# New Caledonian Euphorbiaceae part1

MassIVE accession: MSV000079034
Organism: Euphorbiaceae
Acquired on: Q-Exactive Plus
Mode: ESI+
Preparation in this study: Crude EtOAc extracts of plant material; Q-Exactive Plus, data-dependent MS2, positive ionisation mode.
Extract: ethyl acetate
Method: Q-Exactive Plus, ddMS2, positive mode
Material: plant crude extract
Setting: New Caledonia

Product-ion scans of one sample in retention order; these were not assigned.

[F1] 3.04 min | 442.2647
85.0287 (100), 97.0286 (32), 145.0492 (30), 127.0389 (29), 73.0288 (28), 133.0492 (16), 115.0389 (14), 69.0341 (14), 57.0341 (10), 114.0915 (9), 61.0290 (8), 87.0444 (7), 91.0392 (6), 109.0284 (6)

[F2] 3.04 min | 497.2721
497.2716 (100), 287.1094 (50), 114.0913 (7), 288.1127 (4), 287.1408 (2), 285.0970 (2), 233.9220 (1), 65.9660 (1), 75.9538 (1), 200.9260 (1), 316.6768 (1)

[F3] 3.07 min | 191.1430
191.1427 (100), 173.1322 (21), 107.0856 (18), 133.1011 (14), 135.0802 (14), 121.1010 (13), 83.0494 (11), 131.0853 (10), 69.0339 (9), 149.1322 (7), 158.1091 (7), 147.1165 (6), 145.1010 (6), 105.9630 (5)

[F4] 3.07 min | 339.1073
177.0542 (100), 145.0281 (40), 81.0338 (17), 109.0286 (8), 85.0288 (6), 114.0916 (6), 178.0578 (6), 69.0341 (3), 95.0858 (2), 121.1013 (2), 69.0704 (2), 55.0548 (2), 83.0858 (2), 318.2278 (2)

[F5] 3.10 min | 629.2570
629.2539 (100), 383.1437 (24), 114.0910 (14), 393.1516 (10), 400.1213 (7), 73.9072 (6), 278.9220 (6), 67.0328 (5), 228.1599 (5), 330.3806 (5), 53.0189 (5)

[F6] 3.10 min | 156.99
125.0024 (100), 115.9641 (71), 106.9921 (66), 97.0078 (28), 74.9380 (21), 133.9744 (17), 126.9553 (11), 78.9974 (10), 53.9397 (8), 92.9484 (8), 133.9500 (5), 110.0713 (5), 144.9659 (4), 72.9376 (4)

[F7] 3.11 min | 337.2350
337.2335 (100), 64.9088 (16), 114.0916 (3), 291.1256 (3), 221.2210 (3), 112.0142 (3)

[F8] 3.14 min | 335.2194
335.2180 (100), 114.0913 (5), 315.8487 (4), 67.8945 (4), 54.0808 (3)

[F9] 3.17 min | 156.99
125.0023 (100), 115.9640 (90), 106.9920 (69), 97.0078 (29), 74.9379 (27), 133.9743 (20), 78.9974 (11), 126.9552 (10), 92.9483 (9), 53.9397 (6), 133.9497 (6), 110.0712 (6), 72.9375 (5), 113.9636 (4)

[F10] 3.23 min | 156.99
125.0024 (100), 115.9640 (90), 106.9920 (65), 97.0078 (30), 74.9380 (26), 133.9744 (22), 78.9974 (11), 126.9552 (9), 53.9397 (9), 92.9483 (9), 110.0714 (6), 133.9498 (5), 144.9659 (5), 72.9376 (4)

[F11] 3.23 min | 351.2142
351.2136 (100), 114.0914 (10), 161.0962 (7), 308.1720 (6), 84.1009 (5), 238.8078 (5), 105.0693 (5), 79.0216 (5), 212.2424 (5)

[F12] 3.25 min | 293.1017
105.0336 (100), 131.0490 (97), 83.0496 (69), 81.0702 (47), 111.0441 (36), 95.0854 (29), 93.0701 (27), 109.1012 (26), 107.0857 (13), 81.0338 (13), 119.0854 (11), 67.0548 (10), 137.0958 (9), 109.0283 (8)

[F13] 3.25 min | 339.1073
177.0543 (100), 145.0282 (40), 81.0339 (12), 178.0577 (7), 109.0283 (6), 69.0337 (3), 81.0703 (3), 85.0289 (3), 99.0443 (2), 305.8409 (2), 146.0314 (2), 295.1809 (2), 69.0703 (2), 67.0547 (2)

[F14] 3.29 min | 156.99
125.0024 (100), 115.9641 (79), 106.9920 (63), 97.0078 (30), 74.9380 (22), 133.9744 (18), 78.9974 (11), 126.9553 (9), 92.9483 (8), 53.9397 (6), 110.0715 (5), 133.9497 (5), 72.9375 (4), 144.9657 (4)

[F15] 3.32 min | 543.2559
543.2510 (100), 333.0945 (54), 460.4438 (5), 233.2208 (5), 150.1358 (5), 331.0847 (5), 334.0964 (5), 529.5931 (4), 114.0915 (4), 362.8065 (4)

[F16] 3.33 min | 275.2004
275.2000 (100), 133.1010 (90), 105.0700 (76), 147.1166 (72), 119.0854 (67), 91.0546 (45), 81.0703 (42), 107.0856 (40), 95.0859 (36), 93.0701 (36), 145.1010 (34), 67.0546 (31), 159.1168 (29), 131.0855 (26)

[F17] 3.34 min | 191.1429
135.0802 (100), 191.1427 (82), 107.0856 (43), 173.1326 (36), 121.1011 (29), 133.1010 (28), 105.9632 (23), 131.0854 (19), 95.0858 (18), 61.0112 (18), 150.9509 (18), 109.1014 (18), 105.0701 (17), 145.1013 (17)

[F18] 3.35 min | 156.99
125.0024 (100), 115.9641 (93), 106.9921 (67), 97.0078 (31), 74.9380 (29), 133.9744 (22), 78.9974 (12), 126.9554 (9), 92.9483 (9), 53.9397 (8), 110.0712 (6), 72.9376 (6), 133.9501 (5), 113.9637 (4)

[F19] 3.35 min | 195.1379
81.0703 (100), 93.0701 (60), 135.1166 (55), 133.1010 (47), 67.0548 (47), 95.0858 (43), 91.0545 (32), 107.0857 (30), 159.1165 (27), 149.1322 (25), 79.0546 (24), 195.1376 (24), 177.1268 (20), 69.0704 (18)

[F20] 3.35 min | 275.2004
133.1011 (100), 105.0700 (68), 119.0855 (65), 275.2002 (61), 147.1166 (51), 81.0703 (41), 91.0545 (40), 93.0701 (38), 107.0856 (34), 95.0858 (27), 79.0546 (25), 67.0547 (24), 131.0854 (23), 145.1009 (22)

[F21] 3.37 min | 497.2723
497.2721 (100), 287.1100 (81), 114.0917 (7), 288.1122 (4), 149.0658 (4), 329.0784 (3)

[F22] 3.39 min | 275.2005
133.1010 (100), 275.2001 (70), 105.0700 (64), 119.0856 (64), 147.1166 (49), 81.0703 (41), 91.0545 (37), 93.0702 (33), 145.1009 (30), 107.0857 (29), 95.0858 (28), 67.0548 (25), 121.1012 (24), 79.0547 (22)

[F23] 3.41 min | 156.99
115.9641 (100), 125.0024 (99), 106.9921 (67), 97.0078 (29), 74.9380 (28), 133.9744 (24), 78.9974 (11), 92.9484 (11), 126.9553 (9), 53.9397 (6), 113.9637 (6), 110.0714 (5), 72.9376 (5), 133.9500 (5)

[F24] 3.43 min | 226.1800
180.1743 (100), 83.0859 (79), 95.0857 (66), 81.0703 (62), 163.1477 (57), 97.1013 (56), 121.1012 (46), 107.0856 (43), 69.0703 (36), 226.1796 (33), 93.0702 (29), 57.0705 (26), 111.0806 (24), 55.0549 (23)

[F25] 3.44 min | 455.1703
231.1375 (100), 209.0442 (72), 201.1272 (17), 175.0753 (15), 205.0855 (10), 221.0445 (10), 232.1410 (10), 187.0754 (9), 114.0915 (6), 207.0283 (5), 210.0483 (4), 190.0256 (4), 179.0341 (4), 229.1222 (4)

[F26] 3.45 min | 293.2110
131.0490 (100), 81.0701 (25), 67.0546 (24), 119.0853 (13), 133.1009 (13), 105.0700 (12), 69.0702 (12), 107.0857 (12), 95.0857 (11), 93.0700 (11), 149.0956 (10), 79.0547 (10), 275.1998 (10), 109.1014 (10)

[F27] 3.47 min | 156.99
125.0024 (100), 115.9641 (91), 106.9921 (67), 97.0078 (30), 74.9380 (25), 133.9745 (23), 92.9483 (10), 78.9974 (10), 126.9552 (9), 53.9397 (6), 110.0715 (4), 72.9375 (4), 133.9499 (4), 113.9638 (4)

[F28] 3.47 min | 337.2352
337.2340 (100), 63.9731 (30), 63.9693 (21), 319.2229 (6), 225.8849 (5), 318.1031 (4), 178.9462 (3), 188.7872 (3), 286.0148 (3), 78.9378 (3)

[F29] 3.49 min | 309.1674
81.0702 (100), 67.0546 (92), 147.0436 (84), 105.0699 (52), 121.1009 (50), 93.0701 (47), 95.0858 (46), 107.0858 (45), 69.0701 (40), 114.0912 (40), 119.0855 (40), 109.1014 (34), 79.0546 (32), 105.0334 (31)

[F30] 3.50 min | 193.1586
135.1166 (100), 193.1586 (80), 175.1480 (52), 109.1016 (47), 133.1012 (46), 135.0441 (38), 95.0857 (36), 107.0857 (35), 109.0650 (34), 81.0702 (30), 107.9600 (29), 93.0702 (29), 137.0960 (27), 119.0857 (25)
